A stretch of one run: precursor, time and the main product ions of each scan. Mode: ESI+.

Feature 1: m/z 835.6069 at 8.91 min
833.5367 : 2898
803.5214 : 3069
702.8436 : 3010
617.3366 : 2842
595.2608 : 2954
584.2841 : 3069
583.2545 : 9999
373.1691 : 3010
301.2030 : 3181
296.1997 : 2842
289.1405 : 2954
235.0938 : 3408
191.0654 : 3296
182.0099 : 2898

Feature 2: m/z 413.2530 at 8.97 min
411.3184 : 4363
402.7765 : 4635
391.2107 : 4274
371.1607 : 9999
367.2678 : 5091
340.7299 : 4727
340.3002 : 4274
339.0935 : 4274
331.2389 : 5639
301.2068 : 6907
300.9166 : 4363
291.0635 : 4274
270.1754 : 5091
143.0313 : 4182

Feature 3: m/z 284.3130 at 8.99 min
265.2507 : 4829
247.2403 : 9999
223.2023 : 4913
214.2228 : 4659
205.1952 : 5591
199.1713 : 4575
191.1779 : 5591
181.1582 : 5170
177.9358 : 5083
136.1222 : 4492
126.1002 : 4913
125.0955 : 9151
109.1004 : 4746
107.0843 : 6696

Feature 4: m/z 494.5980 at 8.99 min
492.5479 : 6895
491.0531 : 6209
424.2182 : 8790
307.3197 : 6895
288.9223 : 8621
283.1736 : 7238
277.1447 : 6895
268.2916 : 6209
243.1395 : 7586
242.2876 : 7929
231.0347 : 6726
226.9543 : 9999
184.8910 : 6034

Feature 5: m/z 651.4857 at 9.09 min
649.4289 : 4921
648.4260 : 6349
642.5540 : 4762
549.3373 : 9999
532.3278 : 4762
531.3422 : 5397
531.3282 : 4762
526.3133 : 4605
476.3497 : 4605
448.2954 : 4445
447.2333 : 6825
423.2441 : 8333
217.0432 : 4921
125.0612 : 4367

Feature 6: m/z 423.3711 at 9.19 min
421.3794 : 3221
421.3317 : 3488
390.2365 : 3554
385.7092 : 4025
385.1818 : 3019
356.2061 : 3758
344.9241 : 3154
313.2054 : 8250
303.0028 : 3354
295.1934 : 4092
291.2445 : 3958
288.9180 : 9999
255.0626 : 3624
222.9672 : 2952

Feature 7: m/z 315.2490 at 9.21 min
313.2584 : 5370
313.2161 : 2942
313.1172 : 4192
296.1877 : 3455
295.1942 : 9999
291.0641 : 2648
259.1241 : 4119
251.1712 : 3237
245.1710 : 3605
245.1055 : 3088
184.9209 : 2575
129.0923 : 4192

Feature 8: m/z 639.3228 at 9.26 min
593.2721 : 3899
579.2640 : 6896
552.2715 : 9279
551.2563 : 3827
536.2700 : 6138
535.2732 : 9999
508.2809 : 3395
507.2741 : 3357
503.2428 : 8771
493.2182 : 3467
465.2261 : 3827
452.2169 : 4585
422.2405 : 4910
421.2404 : 5126

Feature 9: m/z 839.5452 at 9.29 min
772.8156 : 1899
617.5035 : 2180
583.2532 : 9999
566.8813 : 2865
513.2877 : 1899
476.2533 : 1650
466.5320 : 1464
430.9186 : 1589
353.2563 : 1433
343.1781 : 1681
332.2004 : 1806
329.0234 : 1433
226.9547 : 3333
173.0958 : 1868

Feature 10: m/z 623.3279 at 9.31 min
606.2789 : 1914
605.2770 : 3316
577.2817 : 1791
574.2546 : 1825
573.2491 : 4055
564.2695 : 2173
546.2579 : 3597
545.2539 : 9999
536.2728 : 1562
535.2698 : 2366
517.2277 : 1746
503.2437 : 1712
477.2245 : 2419
422.2439 : 1456

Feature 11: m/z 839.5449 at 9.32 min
837.5746 : 3332
616.4914 : 1965
613.2888 : 2136
584.2335 : 1922
583.2531 : 9999
568.1846 : 2179
561.2754 : 1965
556.2300 : 2564
555.2170 : 2862
330.0383 : 1965
301.2120 : 2905
288.9137 : 2051
226.9508 : 5254
195.9736 : 2479

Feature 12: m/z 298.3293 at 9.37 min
275.2526 : 432
275.2262 : 512
270.2865 : 694
257.2661 : 1683
256.2625 : 9999
256.1306 : 466
239.2581 : 421
217.1275 : 512
201.9801 : 432
184.8927 : 444
146.1420 : 580
137.1269 : 444
79.1109 : 466
47.9707 : 410

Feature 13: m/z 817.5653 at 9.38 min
815.5099 : 1590
592.5048 : 3362
591.4940 : 9999
579.2764 : 2323
494.5672 : 1590
353.2700 : 1926
339.2939 : 2201
329.1900 : 1651
327.9376 : 1987
313.0537 : 1620
288.9425 : 1590
239.2431 : 2079
184.0721 : 1620
158.9606 : 2140

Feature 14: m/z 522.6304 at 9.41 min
520.7902 : 6466
520.5747 : 6907
519.3470 : 6174
493.5710 : 6762
479.2762 : 8524
465.3250 : 6320
462.1494 : 7936
455.2534 : 6174
392.7880 : 8524
388.8443 : 6466
324.3368 : 6320
271.3419 : 9999
226.9518 : 6029
214.1504 : 6907

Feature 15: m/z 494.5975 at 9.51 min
492.5553 : 9999
489.0008 : 2919
424.9057 : 2865
416.2637 : 2811
413.2849 : 2865
362.9300 : 3243
357.2129 : 2703
348.2840 : 2487
288.9205 : 3837
270.3120 : 4215
255.2403 : 3351
236.1415 : 2919
226.9531 : 4434
139.1222 : 2541

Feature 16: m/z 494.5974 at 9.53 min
492.5479 : 6932
492.3802 : 4594
463.2804 : 4594
455.3178 : 4512
451.2842 : 4918
288.9211 : 8304
271.3161 : 5802
249.1123 : 6289
243.2901 : 5560
242.2836 : 6932
226.9492 : 9999
217.1256 : 4512
190.9558 : 5560
177.1065 : 4434

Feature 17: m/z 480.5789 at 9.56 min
478.5364 : 9999
477.3226 : 8334
460.7647 : 8538
440.3218 : 8748
398.9810 : 7287
381.9550 : 7287
334.2240 : 7287
284.2973 : 7708
270.3106 : 9163
266.1421 : 9163
264.9746 : 7498
208.1907 : 8538
186.9565 : 8748
177.1223 : 8334

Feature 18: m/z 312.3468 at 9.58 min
310.3101 : 7546
293.2853 : 6790
289.2641 : 6604
288.9765 : 7546
237.2249 : 7924
181.0928 : 6790
151.0741 : 9999

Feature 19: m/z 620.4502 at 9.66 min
618.9351 : 5366
618.4087 : 6628
605.2763 : 9999
584.3793 : 4947
545.2480 : 5576
420.8769 : 5366
379.1943 : 7155
364.2470 : 5157
280.9015 : 4947
276.0530 : 4734
275.1974 : 4839
231.0926 : 4629
226.9477 : 5786
158.9625 : 4839

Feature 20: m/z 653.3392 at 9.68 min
620.9079 : 4554
620.4067 : 3760
593.2734 : 7375
578.2693 : 3463
567.2836 : 4454
566.2845 : 9999
565.2790 : 3612
537.2485 : 4651
534.2601 : 4206
480.2423 : 6087
479.2393 : 8611
447.8976 : 3563
319.1321 : 3415
226.9509 : 3760

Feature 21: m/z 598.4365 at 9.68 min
595.9278 : 7270
595.8501 : 7997
595.3354 : 9088
587.9102 : 7634
554.4504 : 7270
554.0428 : 9272
529.8064 : 6907
355.1884 : 7454
327.2782 : 7634
326.7780 : 7091
266.2227 : 9999
238.9263 : 7997
226.9474 : 7997
127.9146 : 8724

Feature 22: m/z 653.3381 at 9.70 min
651.4799 : 3859
650.4252 : 4267
620.3908 : 4210
567.2905 : 4384
566.2922 : 9999
565.2819 : 5615
551.2626 : 4561
507.2765 : 4796
479.2471 : 5321
434.2499 : 4796
382.2141 : 4735
301.1765 : 3451
226.9520 : 7544
181.1305 : 3919

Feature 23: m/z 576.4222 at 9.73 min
574.9216 : 6708
574.5828 : 7467
574.4016 : 6330
574.3396 : 6454
573.9092 : 6583
573.4085 : 7724
565.8866 : 9999
326.2661 : 7089
298.1656 : 6454
274.2309 : 6454
235.1305 : 6454
227.9601 : 6708
171.1142 : 6583
166.0860 : 6201

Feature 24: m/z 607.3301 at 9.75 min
605.2803 : 1919
604.4156 : 2522
576.8928 : 2063
576.3857 : 2463
575.2745 : 1690
549.2731 : 3008
548.2771 : 5244
547.2682 : 9999
490.2468 : 1662
475.2511 : 2149
460.2209 : 2664
336.9241 : 2894
226.9500 : 2092
166.1114 : 1662

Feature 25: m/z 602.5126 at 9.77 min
599.4063 : 2142
598.8928 : 2397
579.2932 : 2705
547.2691 : 9999
547.1645 : 2448
534.3646 : 2245
487.9758 : 2397
461.2323 : 5507
266.9863 : 2296
250.2447 : 2448
226.9514 : 2092
213.1147 : 2041
182.9480 : 2805
158.9599 : 2142

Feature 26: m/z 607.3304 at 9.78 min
579.2968 : 804
575.2599 : 911
549.2774 : 1099
548.2748 : 3569
547.2704 : 9999
520.2866 : 911
505.2234 : 1149
492.2518 : 902
487.2473 : 853
462.2377 : 1026
461.2310 : 1378
460.2215 : 2060
459.2211 : 1181
447.2155 : 886

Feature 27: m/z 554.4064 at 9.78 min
552.3611 : 6469
551.8980 : 6469
551.6368 : 9999
551.3257 : 8386
543.8652 : 5590
341.3224 : 7352
312.3026 : 7796
281.9296 : 5590
265.9697 : 7059
254.7605 : 6031
254.2920 : 5736
237.1243 : 5882
223.1156 : 6767
132.8707 : 6031

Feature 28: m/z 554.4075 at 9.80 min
552.8835 : 6309
552.3981 : 9999
551.8923 : 6666
551.3483 : 9167
543.8860 : 6549
524.8763 : 6189
484.3522 : 7023
420.8893 : 7621
337.1772 : 6071
284.9081 : 5831
281.0583 : 6071
199.1316 : 5714
195.1028 : 6426
125.0991 : 5714

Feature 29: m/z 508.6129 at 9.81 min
505.3187 : 8810
477.2788 : 8644
471.8080 : 8135
466.3472 : 8981
429.3663 : 7964
306.9035 : 8810
287.2204 : 8135
285.2967 : 7798
270.9946 : 7626
256.2821 : 8810
187.9290 : 7964
177.0983 : 9999
137.1297 : 7964
123.0796 : 7798

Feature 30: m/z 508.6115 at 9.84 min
375.0167 : 2263
367.2306 : 2682
349.2169 : 2315
311.1274 : 2367
257.2661 : 2315
256.2595 : 9999
242.2911 : 2315
237.0752 : 2471
226.9439 : 2315
221.1077 : 3682
188.8985 : 2578
171.0595 : 2315
165.0886 : 2263
163.1141 : 2419

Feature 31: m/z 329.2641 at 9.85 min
327.2424 : 4248
327.0606 : 2750
313.2829 : 3187
286.2779 : 9999
285.3245 : 3624
285.2783 : 2812
268.2773 : 2625
263.1278 : 2561
261.2492 : 2686
253.0355 : 2500
239.2372 : 2249
195.1387 : 2873
110.1079 : 3187
100.9076 : 2561

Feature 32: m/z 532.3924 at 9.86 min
530.5280 : 7367
521.3658 : 5260
519.2785 : 5658
486.3378 : 6316
466.2292 : 7896
465.2222 : 8948
444.2803 : 5918
417.2185 : 6444
395.2249 : 5260
376.3010 : 5790
341.2415 : 6444
235.1274 : 9999
161.0644 : 6183
133.0863 : 5658

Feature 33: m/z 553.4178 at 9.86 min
551.3218 : 9999
550.3488 : 1770
503.8898 : 1770
453.7385 : 2786
410.2523 : 1725
409.2774 : 2389
340.3194 : 1903
333.2419 : 1903
279.0666 : 2256
243.1716 : 1681
221.1166 : 1858
204.1131 : 1858
158.9775 : 2256
113.0635 : 1990

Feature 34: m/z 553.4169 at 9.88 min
551.8325 : 3803
551.4922 : 4012
551.4019 : 6691
551.3250 : 9999
550.6196 : 6621
550.5718 : 3663
550.3707 : 3520
545.8902 : 4085
537.5485 : 4295
537.4885 : 3590
533.3075 : 3733
314.2417 : 3803
312.2895 : 6971
226.9516 : 3520

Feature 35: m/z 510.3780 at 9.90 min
508.5812 : 9999
508.3303 : 387
499.3525 : 368
492.5497 : 460
454.2091 : 377
371.2571 : 488
350.7769 : 396
336.2749 : 424
306.9004 : 654
256.2651 : 507
221.1403 : 589
215.1095 : 405
177.1167 : 488
142.9364 : 562

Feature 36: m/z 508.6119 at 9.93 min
506.5510 : 7417
500.3445 : 7417
469.7937 : 8621
463.1676 : 9137
442.3318 : 8799
441.8088 : 8452
336.2602 : 9483
306.8980 : 7759
293.2240 : 9999
258.2887 : 8279
257.2663 : 7759
226.9485 : 8968
205.1064 : 7932
153.0962 : 8279

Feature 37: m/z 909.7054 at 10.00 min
907.4692 : 6244
841.5477 : 2531
839.4834 : 4809
770.8571 : 2405
703.8571 : 2321
702.8635 : 2109
634.8694 : 2151
625.1980 : 2490
605.2425 : 2068
498.9031 : 3291
492.0416 : 2109
466.8235 : 2194
301.1380 : 2278
226.9520 : 9999

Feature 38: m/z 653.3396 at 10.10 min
621.2669 : 2130
594.2792 : 1470
593.2744 : 1524
581.2721 : 1762
580.2658 : 2940
579.2605 : 9999
536.2726 : 2822
535.2681 : 2670
503.2412 : 2475
480.2468 : 2540
479.2484 : 1546
466.2288 : 1200
465.2284 : 3752
226.9527 : 1124

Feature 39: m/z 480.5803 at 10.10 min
478.5250 : 6608
443.2371 : 9999
441.3245 : 6247
393.2301 : 6608
377.0393 : 6608
362.9079 : 8390
247.9525 : 7856
242.9082 : 7321
238.9422 : 7499
230.0684 : 6425
228.2669 : 7499
212.7637 : 9286
208.1705 : 8747
184.1049 : 9464

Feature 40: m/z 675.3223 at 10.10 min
671.4004 : 6232
642.4498 : 7526
599.2516 : 6587
587.2524 : 7644
584.2445 : 6701
567.2940 : 6113
566.8865 : 7407
565.2798 : 9999
556.2414 : 7644
512.2561 : 5999
410.2529 : 7762
331.1931 : 6113
247.0383 : 6113
200.9500 : 8468

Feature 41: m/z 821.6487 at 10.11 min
819.5920 : 3816
819.5126 : 3970
817.5131 : 9999
670.2945 : 3666
650.9506 : 4658
591.4854 : 4274
397.2299 : 3816
313.2748 : 3589
307.1706 : 3893
291.1597 : 3359
226.9567 : 4428
184.0706 : 8549
151.0376 : 3435
109.9474 : 4047

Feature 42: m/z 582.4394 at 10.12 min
579.3460 : 7106
447.8989 : 8555
444.9560 : 6183
430.9227 : 6319
386.2367 : 6319
379.9231 : 9999
301.7845 : 6183
301.7257 : 8159
294.2098 : 6183
280.2614 : 6840
262.8729 : 6976
252.8805 : 6579
191.1122 : 6976
159.9702 : 6709

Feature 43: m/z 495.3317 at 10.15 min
493.5556 : 1454
493.3930 : 1841
492.5450 : 3544
471.4148 : 1181
454.8078 : 1318
415.2716 : 1181
362.9292 : 2022
294.9398 : 1159
288.9206 : 2340
270.9530 : 1272
242.2870 : 1750
226.9508 : 9999
207.0980 : 1159
158.9628 : 1500

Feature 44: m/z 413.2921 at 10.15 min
411.4763 : 8560
411.4023 : 3472
411.3620 : 2514
411.3047 : 2574
411.2086 : 3472
410.4677 : 9999
374.8745 : 2394
370.3340 : 2514
356.7246 : 2814
343.3810 : 3112
301.1396 : 9279
191.1509 : 3531
171.0024 : 2754
129.9644 : 2694

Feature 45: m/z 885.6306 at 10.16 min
815.5590 : 674
700.9102 : 529
641.7928 : 529
536.3685 : 571
496.3048 : 2697
495.5680 : 851
495.2993 : 9999
494.5631 : 2593
440.3007 : 508
414.2692 : 1131
413.2650 : 5869
410.4732 : 1152
329.2474 : 560
226.9554 : 830

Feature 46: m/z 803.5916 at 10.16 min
540.8808 : 852
499.9067 : 852
490.8647 : 817
451.3725 : 1322
414.2702 : 2522
413.2656 : 9999
410.4742 : 2313
379.2023 : 835
362.9315 : 1009
336.1767 : 922
333.2386 : 765
306.9682 : 800
304.9006 : 782
301.1366 : 1409

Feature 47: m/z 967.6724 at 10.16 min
498.3664 : 931
496.5742 : 987
496.3018 : 1787
495.5723 : 2849
495.2993 : 6928
494.5638 : 9999
470.1885 : 1043
451.3671 : 912
347.8279 : 969
311.2928 : 912
309.1302 : 1061
226.9458 : 2048
217.0784 : 912
134.0709 : 1006

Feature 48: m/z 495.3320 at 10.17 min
493.5514 : 1505
493.3121 : 1723
461.2939 : 1287
440.9436 : 1262
430.9096 : 1627
418.2639 : 1262
363.7831 : 1480
362.9295 : 1407
308.8046 : 1287
273.3188 : 1165
242.2817 : 2112
226.9513 : 9999
207.0434 : 1311
158.9629 : 2985

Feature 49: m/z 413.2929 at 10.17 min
411.4702 : 5496
410.4751 : 8946
371.1587 : 4793
344.2626 : 2748
301.1419 : 4676
271.3090 : 3392
270.2219 : 2865
267.2707 : 3977
209.2023 : 2631
183.1123 : 2748
179.2232 : 3040
135.1259 : 3274
109.0996 : 9999
109.0456 : 3333

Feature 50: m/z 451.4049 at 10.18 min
414.2658 : 9999
413.2639 : 8871
369.2163 : 5490
324.2255 : 7042
320.8696 : 5774
301.1349 : 5634
238.0967 : 5210
210.2225 : 5070
188.9794 : 3661
181.1518 : 6335
136.1085 : 5490
121.0634 : 6615

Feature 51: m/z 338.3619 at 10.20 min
336.3510 : 5119
321.3150 : 9999
318.3324 : 5000
254.1030 : 5238
234.2277 : 5000
226.2165 : 9523
217.2157 : 6309
198.1803 : 7023
151.1497 : 5476
135.1117 : 5000
128.1082 : 4761
123.1147 : 5476
114.0919 : 5000
111.1166 : 6071

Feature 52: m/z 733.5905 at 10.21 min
731.5152 : 9999
700.5607 : 6876
688.7439 : 6251
474.3734 : 6561
462.3794 : 6406
424.1730 : 8125
329.1671 : 6406
309.1119 : 6251
294.9265 : 7031
242.9354 : 7346
226.9482 : 6716
206.1249 : 8750
184.0773 : 6406
183.0501 : 6406

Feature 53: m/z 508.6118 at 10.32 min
471.8009 : 5777
466.5335 : 5333
439.1507 : 9113
371.1613 : 7889
312.3339 : 7222
306.8964 : 8108
298.1082 : 5555
284.2942 : 9999
273.0863 : 5443
270.3191 : 5333
256.2683 : 8445
226.9485 : 8108
123.1352 : 5333
102.0971 : 6554

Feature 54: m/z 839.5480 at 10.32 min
704.7795 : 2098
703.8500 : 1519
702.8596 : 2765
617.5078 : 2309
584.2595 : 2371
583.2590 : 2979
566.8867 : 2098
560.8912 : 1580
543.4866 : 1580
371.1820 : 1611
362.9252 : 1519
226.9521 : 9999
201.8599 : 1550
158.9640 : 1824

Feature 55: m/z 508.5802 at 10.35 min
508.5800 : 9999
506.5685 : 589
474.8135 : 313
440.8110 : 255
373.2163 : 328
308.9044 : 328
306.8894 : 339
285.3036 : 255
284.2992 : 720
271.3195 : 355
256.2643 : 641
232.1289 : 302
226.9476 : 381
158.9664 : 370

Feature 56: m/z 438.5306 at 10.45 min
436.4828 : 6197
436.3511 : 4782
406.7135 : 5873
371.1664 : 9999
369.0027 : 6087
322.8648 : 5219
322.3153 : 5109
301.1715 : 4565
293.2041 : 4348
273.1711 : 4782
253.8722 : 4348
216.9202 : 4131
191.9001 : 4348
186.8911 : 4782

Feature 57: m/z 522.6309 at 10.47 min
520.5797 : 8363
320.8637 : 9999
271.3210 : 5170
270.3177 : 7858
268.3089 : 3909

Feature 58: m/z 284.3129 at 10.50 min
282.2726 : 5375
279.1699 : 6752
273.0229 : 5127
266.2929 : 6628
263.8936 : 6876
247.2227 : 5000
243.8847 : 5502
236.9314 : 4876
216.9201 : 5878
200.8652 : 5000
196.0239 : 5000
157.0839 : 4876
155.1094 : 9999
141.1624 : 5000

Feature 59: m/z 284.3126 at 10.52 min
268.2966 : 6611
267.1684 : 6772
263.8189 : 6127
245.8662 : 7094
243.8873 : 6933
238.8740 : 7094
238.2469 : 9032
235.0418 : 6611
233.0143 : 5966
216.9203 : 6127
169.1595 : 6450
151.1449 : 6127
121.9912 : 8549
95.0868 : 9999

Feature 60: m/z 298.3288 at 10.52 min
256.2809 : 6281
252.8739 : 5000
251.2026 : 5425
247.2513 : 7143
226.9484 : 6281
218.1525 : 5284
215.8864 : 5999
184.8844 : 9999
160.1312 : 5999
159.9726 : 5712
145.0976 : 6569
105.0676 : 5425

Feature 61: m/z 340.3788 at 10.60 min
338.3451 : 9999
303.1618 : 3391
298.3179 : 3218
263.1568 : 4175
261.3135 : 3391
240.9362 : 4085
226.9486 : 3130
221.7977 : 3391
185.0292 : 3130
163.1445 : 4522
149.1261 : 3304
137.1319 : 3824

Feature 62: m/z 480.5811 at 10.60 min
478.8883 : 4836
478.4877 : 4066
477.4175 : 4393
477.3523 : 9999
410.9095 : 4285
380.3187 : 4944
361.1391 : 4616
347.9016 : 4285
284.2935 : 4724
271.3122 : 4836
270.3134 : 6041
268.3147 : 4285
209.0354 : 4836
179.1778 : 4724

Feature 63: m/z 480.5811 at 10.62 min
477.3179 : 7243
477.2786 : 5347
444.2974 : 7243
442.3281 : 7071
441.2938 : 9999
434.8183 : 6379
335.1485 : 6899
296.2342 : 6899
284.2702 : 9311
261.2237 : 6551
254.2876 : 6551
208.1359 : 7591
175.9561 : 9311
161.0620 : 6379

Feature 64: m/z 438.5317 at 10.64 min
436.4813 : 5585
436.4117 : 5045
431.0257 : 4684
425.0887 : 5315
417.7923 : 5136
371.1658 : 8471
320.8586 : 4775
306.8994 : 7567
294.1487 : 5585
269.0425 : 5136
252.8744 : 4866
226.9515 : 9999
171.8518 : 4596
100.9757 : 5227

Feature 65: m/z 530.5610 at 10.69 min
528.5116 : 2107
527.3958 : 1612
527.3273 : 1529
526.6330 : 2149
486.9966 : 2149
445.7961 : 1571
417.7515 : 1942
398.3603 : 2314
362.3240 : 1694
285.2945 : 1653
246.1225 : 2067
226.9509 : 9999
209.1938 : 1777
55.0347 : 1984

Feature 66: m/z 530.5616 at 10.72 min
528.5549 : 1818
527.3443 : 2296
527.2956 : 2105
498.8196 : 1914
434.8765 : 1771
430.9143 : 3493
398.3569 : 3780
352.3518 : 3398
350.8108 : 1771
326.9225 : 2202
306.9019 : 1818
294.9410 : 1675
226.9510 : 9999
158.9616 : 4117

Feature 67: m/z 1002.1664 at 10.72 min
866.5090 : 1149
865.5015 : 1941
864.7564 : 1149
702.8725 : 1465
611.4232 : 990
495.5697 : 5483
494.5663 : 9999
472.5000 : 990
453.8026 : 1030
430.9170 : 1584
362.9312 : 1782
252.8617 : 1089
226.9521 : 1445
158.9721 : 990

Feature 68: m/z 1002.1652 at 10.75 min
999.6340 : 1214
867.5120 : 929
865.5061 : 1214
864.7671 : 1025
583.2974 : 1214
524.8169 : 1177
496.5717 : 4250
495.5692 : 2372
494.5647 : 9999
430.9098 : 968
388.8520 : 1177
320.8697 : 1518
226.9521 : 3964
158.9654 : 1575

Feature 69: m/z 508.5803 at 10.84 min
508.5758 : 9999
506.5651 : 635
491.3909 : 224
471.8425 : 279
465.1618 : 229
441.2994 : 434
340.3525 : 380
306.8982 : 265
284.2939 : 498
282.3142 : 279
256.2616 : 699
226.9513 : 357
113.0424 : 297
109.1038 : 270

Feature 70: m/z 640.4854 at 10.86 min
638.4688 : 9999
637.9637 : 9814
637.4470 : 4404
606.3748 : 5136
498.9181 : 5047
448.0257 : 4589
447.9036 : 5047
424.7520 : 4312
409.2213 : 4404
290.2264 : 4678
233.1756 : 4770
232.1890 : 5595
226.9482 : 9636
158.9600 : 6604

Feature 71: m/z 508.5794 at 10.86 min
508.5761 : 9999
506.6052 : 421
506.5620 : 576
506.2051 : 507
442.8723 : 525
441.2985 : 456
439.1468 : 464
284.2935 : 413
271.3222 : 499
270.3175 : 576
256.2626 : 765
254.2876 : 559
156.1375 : 378
137.1320 : 438

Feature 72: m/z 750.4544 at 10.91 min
748.8524 : 464
747.8540 : 523
746.8447 : 1017
713.3912 : 306
712.3854 : 2021
711.3825 : 4990
710.3844 : 3288
709.3809 : 9999
693.3438 : 226
683.4305 : 188
632.4313 : 203
495.5757 : 200
301.2200 : 188
226.9543 : 470

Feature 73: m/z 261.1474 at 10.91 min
259.1731 : 7190
259.1378 : 8241
259.0834 : 9999
195.1338 : 7540
190.9780 : 6839
188.9839 : 7015
178.9897 : 6839
137.0531 : 6839

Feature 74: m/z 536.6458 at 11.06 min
534.5052 : 5698
534.4278 : 9999
533.3475 : 5582
520.7329 : 6277
456.3090 : 8486
430.9779 : 5231
430.9077 : 5814
362.9209 : 6860
354.1939 : 5347
349.1522 : 5698
256.2576 : 6393
254.2815 : 8138
159.9670 : 6162
133.0835 : 6976

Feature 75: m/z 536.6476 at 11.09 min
534.6489 : 4633
520.5715 : 9999
520.5295 : 5771
516.8856 : 4064
507.2937 : 4877
496.9972 : 4144
492.5536 : 4957
422.8375 : 3739
370.1642 : 4553
275.0249 : 4064
262.2466 : 3657
232.8529 : 3901
147.0624 : 4064
132.9850 : 4064

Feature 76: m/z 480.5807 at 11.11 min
478.5025 : 9396
478.3472 : 8000
477.3858 : 8399
477.3380 : 9396
442.9127 : 8798
442.2973 : 8798
414.2675 : 9999
293.1552 : 7801
265.9624 : 7397
243.2795 : 8997
218.9228 : 7397
195.0548 : 7397
171.0460 : 7801
127.0605 : 9600

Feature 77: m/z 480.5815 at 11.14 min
477.4235 : 9454
448.0692 : 6908
444.8064 : 7999
441.2962 : 8181
422.8157 : 8363
347.1985 : 9272
325.8524 : 7454
314.9564 : 7817
256.9617 : 7636
226.9473 : 8363
184.8874 : 7999
158.9590 : 9635
149.0232 : 6727
109.1010 : 9999

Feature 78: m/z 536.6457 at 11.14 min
534.5594 : 7597
525.1646 : 5316
466.1765 : 6203
404.9292 : 6710
336.9326 : 5823
266.8483 : 5570
263.1198 : 6583
256.2732 : 5316
252.2749 : 6583
247.0959 : 6710
241.2654 : 5316
226.9503 : 9999
174.8585 : 5063
158.9563 : 5190

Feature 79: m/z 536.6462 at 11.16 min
533.8292 : 3333
533.5862 : 4396
533.3699 : 3616
521.5790 : 3403
504.3176 : 3475
471.7936 : 9999
421.0432 : 3971
315.1270 : 4396
296.3258 : 3971
284.3432 : 3546
282.3185 : 3901
270.3194 : 8651
254.2837 : 3758
249.1312 : 3403

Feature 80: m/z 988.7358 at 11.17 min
986.4766 : 902
712.3787 : 2115
711.3781 : 3049
710.3812 : 3437
709.3806 : 9999
566.8907 : 902
494.5629 : 1788
430.9140 : 840
362.9229 : 1695
344.2225 : 1042
342.2224 : 1104
246.9623 : 824
226.9505 : 4572
158.9659 : 1290

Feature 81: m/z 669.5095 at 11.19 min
667.4152 : 3635
666.7070 : 4241
504.9712 : 3409
475.0592 : 3937
434.9465 : 3483
362.9271 : 5832
339.9633 : 3483
326.8788 : 3937
311.2943 : 3710
283.2643 : 4015
227.9629 : 6966
226.9497 : 9999
214.1531 : 4316
158.9655 : 7115

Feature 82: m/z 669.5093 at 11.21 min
667.6425 : 1977
667.4911 : 3344
667.3982 : 2354
666.9844 : 2560
666.7036 : 2587
666.5568 : 1919
566.8886 : 2414
498.9008 : 3111
430.9174 : 6398
362.9255 : 8519
294.9413 : 3460
243.1773 : 2791
226.9511 : 9999
158.9676 : 2239

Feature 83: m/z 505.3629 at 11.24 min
503.4207 : 4838
502.4459 : 7094
488.2467 : 5161
439.1483 : 7309
437.2323 : 7416
320.8692 : 5483
268.9627 : 6235
264.0798 : 4946
263.0676 : 5805
209.0806 : 4731
185.0799 : 4731
184.8860 : 9999
158.9668 : 6127
128.9448 : 4838

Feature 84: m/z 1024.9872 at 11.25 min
1022.9321 : 767
1005.8510 : 668
820.6075 : 654
725.2011 : 682
522.5851 : 710
495.5658 : 3708
494.5634 : 9999
436.9808 : 654
430.9099 : 724
362.9175 : 951
301.2338 : 668
226.9547 : 2442
194.0941 : 824
174.9378 : 639

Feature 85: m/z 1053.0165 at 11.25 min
1034.8560 : 901
652.8472 : 832
583.3428 : 780
566.8691 : 815
524.6219 : 1196
523.5994 : 4436
522.5950 : 9999
522.4510 : 1022
495.5645 : 953
437.1847 : 728
430.9171 : 797
362.9384 : 901
317.1397 : 728
226.9520 : 3293

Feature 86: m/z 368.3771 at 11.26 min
327.3438 : 1824
327.1729 : 856
326.3394 : 3743
309.3209 : 801
301.2114 : 875
301.1752 : 745
284.3219 : 763
283.3192 : 3947
282.3147 : 9999
273.1105 : 912
268.9074 : 968
252.8815 : 1824
140.1446 : 1079
101.0572 : 912

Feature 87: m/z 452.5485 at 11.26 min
450.2465 : 5945
449.2716 : 5509
436.0082 : 6236
413.2679 : 6522
409.1955 : 5218
393.1492 : 6813
320.8684 : 8408
299.1170 : 5509
294.9533 : 5654
256.3024 : 5654
226.9482 : 5654
214.2544 : 9999
180.9798 : 5654
162.9763 : 7827

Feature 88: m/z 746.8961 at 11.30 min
711.3797 : 1643
710.3832 : 3178
709.3812 : 9999
694.3484 : 231
693.3489 : 441
653.3190 : 132

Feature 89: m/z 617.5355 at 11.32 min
615.5839 : 9999
522.6014 : 2431
494.5640 : 2541
479.1043 : 2972
471.3478 : 2324
436.3365 : 2162
393.2636 : 2162
294.2803 : 2379
284.2857 : 2379
277.1905 : 2107
251.1357 : 2162
226.9495 : 5460
161.0790 : 2324
142.9407 : 2541

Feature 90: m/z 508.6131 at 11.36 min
506.5624 : 9999
474.3206 : 3190
469.3974 : 3743
469.3231 : 4665
466.4912 : 3313
464.5301 : 3313
462.9702 : 3560
266.2874 : 3375
256.2611 : 5031
229.2384 : 3313
226.9501 : 3681
171.0592 : 3313
144.0781 : 3130
123.0617 : 3375

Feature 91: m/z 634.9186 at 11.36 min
633.4060 : 1997
632.4357 : 1185
566.8856 : 1269
498.9077 : 1032
453.3522 : 863
431.9238 : 846
430.9160 : 3874
367.2643 : 1083
363.9273 : 863
362.9257 : 5043
301.2173 : 880
226.9507 : 9999
184.8882 : 829
158.9656 : 2199

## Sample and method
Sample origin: Cyanobacteria
Mass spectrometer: maXis
Preparation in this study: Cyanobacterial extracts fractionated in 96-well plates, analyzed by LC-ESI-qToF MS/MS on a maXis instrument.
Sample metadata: method: LC-ESI-qToF MS/MS, maXis
Title: Cyanobacteria
